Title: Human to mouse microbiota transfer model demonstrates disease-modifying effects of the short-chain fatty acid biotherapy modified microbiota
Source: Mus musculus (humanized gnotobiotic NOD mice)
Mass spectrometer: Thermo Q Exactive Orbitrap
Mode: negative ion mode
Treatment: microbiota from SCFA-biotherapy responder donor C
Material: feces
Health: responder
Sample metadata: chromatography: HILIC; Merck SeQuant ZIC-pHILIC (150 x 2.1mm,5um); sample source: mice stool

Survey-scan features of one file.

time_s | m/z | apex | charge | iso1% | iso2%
550 | 269.462 | 2.7e5 | - | - | -
551 | 234.063 | 1.4e6 | - | - | -
551 | 303.072 | 1.1e6 | - | - | -
551 | 166.053 | 8.7e5 | - | - | -
551 | 169.062 | 7.0e5 | - | - | -
551 | 270.071 | 4.5e5 | - | - | -
551 | 253.036 | 3.6e5 | - | - | -
552 | 191.002 | 1.3e6 | - | - | -
552 | 344.182 | 2.7e5 | - | - | -
552 | 373.132 | 2.6e5 | - | - | -
553 | 191.056 | 1.3e6 | - | - | -
553 | 221.012 | 1.2e6 | - | - | -
553 | 347.124 | 7.5e5 | - | - | -
553 | 162.077 | 3.5e5 | - | - | -
553 | 274.129 | 2.7e5 | - | - | -
553 | 282.044 | 2.6e5 | - | - | -
553 | 266.078 | 2.5e5 | - | - | -
553 | 174.041 | 2.4e5 | - | - | -
554 | 371.218 | 9.6e5 | 1 | 21 | -
554 | 377.156 | 8.0e5 | - | - | -
554 | 537.124 | 5.1e5 | - | - | -
554 | 174.056 | 4.9e5 | - | - | -
554 | 342.118 | 4.2e5 | - | - | -
554 | 403.124 | 2.9e5 | - | - | -
554 | 283.081 | 2.6e5 | - | - | -
554 | 296.077 | 2.5e5 | - | - | -
555 | 175.025 | 1.4e6 | - | - | -
555 | 268.059 | 5.4e5 | - | - | -
555 | 280.094 | 3.9e5 | - | - | -
555 | 267.098 | 3.0e5 | - | - | -
556 | 222.974 | 1.0e6 | - | - | -
556 | 455.140 | 9.9e5 | - | - | -
556 | 296.617 | 2.5e5 | - | - | -
557 | 184.061 | 1.9e6 | 1 | 11 | -
557 | 251.023 | 5.4e5 | - | - | -
557 | 332.098 | 4.6e5 | - | - | -
557 | 185.106 | 4.1e5 | - | - | -
557 | 348.129 | 3.3e5 | - | - | -
557 | 97.029 | 2.9e5 | - | - | -
557 | 216.078 | 2.9e5 | - | - | -
557 | 390.049 | 2.6e5 | - | - | -
557 | 381.077 | 2.5e5 | - | - | -
558 | 238.083 | 1.5e6 | - | - | -
558 | 134.047 | 1.5e6 | - | - | -
558 | 404.195 | 1.1e6 | - | - | -
558 | 236.104 | 1.1e6 | - | - | -
558 | 112.040 | 3.7e5 | - | - | -
559 | 387.141 | 5.4e5 | - | - | -
559 | 284.126 | 3.7e5 | - | - | -
559 | 180.033 | 3.0e5 | - | - | -
560 | 174.077 | 1.9e6 | 1 | 9 | -
560 | 114.056 | 1.8e6 | - | - | -
560 | 175.061 | 1.1e6 | - | - | -
560 | 210.041 | 6.9e5 | - | - | -
560 | 141.019 | 3.5e5 | - | - | -
560 | 235.070 | 3.4e5 | - | - | -
560 | 456.146 | 3.3e5 | - | - | -
560 | 313.053 | 3.2e5 | - | - | -
560 | 369.049 | 2.8e5 | - | - | -
560 | 321.109 | 2.7e5 | - | - | -
560 | 597.145 | 2.5e6 | 1 | 26 | 11
560 | 190.018 | 2.3e6 | - | - | -
560 | 335.060 | 1.2e6 | - | - | -
560 | 138.056 | 1.0e6 | - | - | -
560 | 248.056 | 4.9e5 | - | - | -
560 | 370.114 | 3.8e5 | - | - | -
560 | 345.098 | 3.6e5 | - | - | -
560 | 252.099 | 3.5e5 | - | - | -
560 | 283.046 | 3.1e5 | - | - | -
560 | 618.352 | 2.6e5 | - | - | -
561 | 144.066 | 8.1e5 | - | - | -
561 | 266.103 | 6.7e5 | - | - | -
561 | 291.109 | 5.5e5 | - | - | -
561 | 214.036 | 4.4e5 | - | - | -
561 | 281.114 | 4.0e5 | - | - | -
561 | 123.032 | 3.0e5 | - | - | -
562 | 121.058 | 7.2e5 | - | - | -
562 | 165.067 | 5.9e5 | - | - | -
562 | 407.113 | 4.3e5 | - | - | -
562 | 345.131 | 3.3e5 | - | - | -
562 | 269.138 | 2.8e5 | - | - | -
563 | 276.073 | 2.9e6 | - | - | -
563 | 103.040 | 4.8e5 | - | - | -
563 | 249.098 | 4.4e5 | - | - | -
563 | 153.037 | 3.9e5 | - | - | -
563 | 267.135 | 3.5e5 | - | - | -
563 | 154.014 | 3.0e5 | - | - | -
563 | 237.041 | 2.6e5 | - | - | -
564 | 273.061 | 1.3e6 | - | - | -
564 | 213.051 | 9.3e5 | - | - | -
564 | 225.040 | 6.2e5 | - | - | -
564 | 116.072 | 4.6e5 | - | - | -
564 | 200.065 | 4.0e5 | - | - | -
564 | 365.135 | 2.9e5 | - | - | -
565 | 371.076 | 1.0e6 | - | - | -
565 | 275.071 | 9.4e5 | - | - | -
565 | 173.093 | 3.5e5 | - | - | -
566 | 332.077 | 2.5e6 | 1 | 22 | -
566 | 227.023 | 4.5e5 | - | - | -
566 | 229.017 | 4.3e5 | - | - | -
566 | 381.130 | 4.2e5 | - | - | -
566 | 277.077 | 3.9e5 | - | - | -
566 | 316.034 | 3.6e5 | - | - | -
566 | 123.056 | 3.6e5 | - | - | -
566 | 188.000 | 3.3e5 | - | - | -
566 | 369.112 | 3.0e5 | - | - | -
566 | 129.056 | 2.5e5 | - | - | -
567 | 126.019 | 1.9e6 | - | - | -
567 | 252.054 | 5.9e5 | - | - | -
568 | 267.047 | 9.1e5 | - | - | -
568 | 240.028 | 7.5e5 | - | - | -
568 | 386.108 | 5.9e5 | - | - | -
568 | 181.034 | 3.6e5 | - | - | -
568 | 259.094 | 2.5e5 | - | - | -
569 | 323.137 | 1.5e6 | 1 | 18 | -
569 | 204.051 | 1.4e6 | - | - | -
569 | 123.045 | 8.0e5 | - | - | -
569 | 101.024 | 7.9e5 | - | - | -
569 | 167.035 | 5.8e5 | - | - | -
569 | 203.032 | 4.3e5 | - | - | -
569 | 201.022 | 4.0e5 | - | - | -
569 | 264.087 | 3.5e5 | - | - | -
569 | 121.029 | 3.1e5 | - | - | -
569 | 242.025 | 3.0e5 | - | - | -
569 | 226.083 | 2.9e5 | - | - | -
570 | 163.040 | 7.1e5 | - | - | -
570 | 307.024 | 3.2e5 | - | - | -
570 | 223.108 | 3.1e5 | - | - | -
570 | 355.150 | 2.9e5 | - | - | -
570 | 377.120 | 2.7e5 | - | - | -
570 | 372.188 | 2.5e5 | - | - | -
570 | 213.088 | 9.7e5 | - | - | -
570 | 171.072 | 4.2e5 | - | - | -
570 | 828.168 | 4.0e5 | - | - | -
570 | 428.084 | 3.9e5 | - | - | -
570 | 350.108 | 3.0e5 | - | - | -
570 | 320.079 | 2.9e5 | - | - | -
570 | 317.135 | 2.5e5 | - | - | -
570 | 262.039 | 2.4e5 | - | - | -
571 | 403.172 | 1.6e6 | 1 | 18 | -
571 | 208.028 | 1.5e6 | - | - | -
571 | 173.065 | 1.1e6 | - | - | -
571 | 135.045 | 9.2e5 | - | - | -
571 | 201.051 | 7.7e5 | - | - | -
571 | 301.140 | 4.1e5 | - | - | -
571 | 214.119 | 3.6e5 | - | - | -
571 | 203.104 | 3.6e5 | - | - | -
571 | 319.141 | 3.3e5 | - | - | -
572 | 183.066 | 2.0e6 | - | - | -
572 | 164.058 | 1.8e6 | - | - | -
572 | 276.050 | 9.7e5 | - | - | -
572 | 221.046 | 5.0e5 | - | - | -
572 | 279.135 | 4.7e5 | - | - | -
572 | 140.066 | 2.8e5 | - | - | -
573 | 176.056 | 1.4e6 | - | - | -
573 | 187.025 | 7.1e5 | - | - | -
573 | 358.113 | 5.7e5 | - | - | -
573 | 164.549 | 4.3e5 | - | - | -
573 | 107.050 | 4.1e5 | - | - | -
573 | 681.221 | 3.3e5 | - | - | -
573 | 222.088 | 2.7e5 | - | - | -
573 | 234.088 | 2.6e5 | - | - | -
574 | 266.066 | 5.8e5 | - | - | -
574 | 368.120 | 3.4e5 | - | - | -
574 | 100.053 | 2.8e5 | - | - | -
574 | 205.091 | 2.6e5 | - | - | -
575 | 827.166 | 1.1e6 | - | - | -
575 | 139.051 | 4.7e5 | - | - | -
575 | 313.092 | 4.6e5 | - | - | -
575 | 110.025 | 4.3e5 | - | - | -
575 | 291.072 | 3.5e5 | - | - | -
575 | 403.122 | 2.9e5 | - | - | -
575 | 321.108 | 2.6e5 | - | - | -
576 | 307.130 | 1.5e6 | - | - | -
576 | 177.040 | 1.3e6 | - | - | -
576 | 340.106 | 1.2e6 | - | - | -
576 | 178.018 | 4.4e5 | - | - | -
576 | 231.098 | 2.6e5 | - | - | -
577 | 164.048 | 2.3e6 | - | - | -
577 | 133.050 | 2.3e6 | - | - | -
577 | 188.056 | 1.3e6 | - | - | -
577 | 413.581 | 9.5e5 | 2 | 32 | -
577 | 310.177 | 3.6e5 | - | - | -
577 | 236.067 | 3.1e5 | - | - | -
577 | 479.286 | 2.7e5 | - | - | -
577 | 196.958 | 2.6e5 | - | - | -
577 | 335.124 | 2.6e5 | - | - | -
578 | 206.013 | 6.8e5 | - | - | -
578 | 110.958 | 4.3e5 | - | - | -
578 | 127.051 | 3.2e5 | - | - | -
578 | 351.085 | 3.0e5 | - | - | -
579 | 204.087 | 2.7e6 | - | - | -
579 | 302.088 | 1.2e6 | - | - | -
579 | 273.088 | 7.6e5 | - | - | -
579 | 149.082 | 7.0e5 | - | - | -
579 | 191.020 | 5.8e5 | - | - | -
579 | 226.403 | 5.7e5 | - | - | -
579 | 246.061 | 4.3e5 | - | - | -
579 | 340.609 | 4.0e5 | - | - | -
579 | 210.088 | 3.4e5 | - | - | -
